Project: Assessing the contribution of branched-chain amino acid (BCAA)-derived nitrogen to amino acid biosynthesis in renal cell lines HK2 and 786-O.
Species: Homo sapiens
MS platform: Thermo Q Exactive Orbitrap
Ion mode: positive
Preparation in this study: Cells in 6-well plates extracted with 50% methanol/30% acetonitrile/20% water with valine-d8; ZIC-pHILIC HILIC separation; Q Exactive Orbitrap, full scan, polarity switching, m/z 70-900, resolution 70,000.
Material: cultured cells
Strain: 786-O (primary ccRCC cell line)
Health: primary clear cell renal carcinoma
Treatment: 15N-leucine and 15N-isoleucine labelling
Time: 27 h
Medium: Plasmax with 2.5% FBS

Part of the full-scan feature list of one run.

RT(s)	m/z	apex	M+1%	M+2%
1059	524.820	7.7e5	-	-
1059	330.876	7.3e5	-	-
1059	710.820	5.8e5	-	-
1059	436.840	4.0e5	-	-
1059	714.765	2.8e5	-	-
1060	396.847	3.1e6	-	-
1060	268.901	2.0e6	-	-
1060	396.873	2.0e6	7	-
1060	542.856	1.7e6	9	11
1060	224.912	1.6e6	-	-
1060	608.801	6.3e5	-	-
1060	98.984	6.0e5	-	-
1060	374.891	4.6e5	-	-
1060	80.954	4.0e5	-	-
1060	458.874	3.8e5	-	-
1060	374.866	3.6e5	-	-
1060	584.756	3.5e5	-	-
1060	144.922	3.2e5	-	-
1060	144.908	2.7e5	-	-
1062	312.891	3.1e6	5	5
1062	412.821	8.8e5	-	-
1062	228.006	5.2e5	-	-
1062	308.855	3.8e5	-	-
1062	602.792	3.2e5	-	-
1062	518.786	2.7e5	-	-
1062	624.774	2.6e5	-	-
1062	562.775	2.5e5	-	-
1063	372.829	1.5e6	-	-
1063	350.847	1.4e6	-	-
1063	228.909	1.2e6	-	-
1063	558.829	6.7e5	-	-
1063	496.830	5.7e5	-	-
1063	478.793	5.1e5	-	-
1063	580.811	4.7e5	-	-
1063	664.793	4.4e5	-	-
1063	518.811	4.1e5	-	-
1063	686.775	4.1e5	-	-
1063	290.909	2.9e5	-	-
1063	324.859	2.7e5	-	-
1063	540.793	2.6e5	-	-
1064	306.857	2.6e6	-	-
1064	268.863	7.1e5	-	-
1064	412.847	6.5e5	-	-
1064	434.829	6.0e5	-	-
1064	284.875	4.7e5	-	-
1064	456.812	4.7e5	-	-
1064	244.883	3.4e5	-	-
1064	145.653	3.1e5	-	-
1064	366.821	2.7e5	-	-
1066	328.865	8.5e5	-	-
1066	218.895	6.5e5	-	-
1066	322.831	5.6e5	-	-
1066	144.921	4.6e5	-	-
1066	284.866	3.8e5	-	-
1066	388.803	3.2e5	-	-
1067	78.955	3.0e6	-	-
1067	200.893	2.9e6	-	-
1067	176.875	1.1e6	-	-
1067	202.891	4.7e5	-	-
1067	188.203	3.9e5	-	-
1068	114.625	3.3e6	-	-
1068	94.929	1.9e6	-	-
1068	137.136	1.0e6	-	-
1068	145.653	9.3e5	-	-
1068	282.839	8.0e5	-	-
1068	95.111	4.5e5	-	-
1068	115.127	4.4e5	-	-
1068	216.867	3.6e5	-	-
1068	86.096	3.4e5	-	-
1068	251.054	3.4e5	-	-
1068	144.934	3.3e5	-	-
1068	96.928	3.2e5	-	-
1068	188.238	3.1e5	-	-
1068	326.180	2.7e5	-	-
1068	178.903	2.7e5	-	-
1070	364.963	4.7e5	-	-
1070	188.219	3.3e5	-	-
1072	325.177	1.5e6	-	-
1072	104.070	1.2e6	-	-
1072	136.075	9.4e5	-	-
1072	366.960	4.7e5	12	-
1072	252.048	3.9e5	-	-
1074	243.980	7.5e5	-	-
1074	189.209	6.2e5	-	-
1075	114.091	2.5e6	-	-
1075	198.922	3.1e5	-	-
1076	277.094	4.8e5	-	-
1076	188.221	4.4e5	-	-
1077	232.040	5.6e5	-	-
1077	137.984	4.8e5	-	-
1077	96.957	3.0e5	-	-
1079	94.609	1.4e6	-	-
1081	103.123	3.3e5	-	-
1081	86.096	2.8e5	-	-
1083	129.138	1.1e6	-	-
1083	88.075	9.6e5	7	-
1086	98.984	8.4e5	-	-
1086	188.204	3.4e5	-	-
1088	136.075	8.7e5	-	-
1089	188.204	3.6e5	-	-
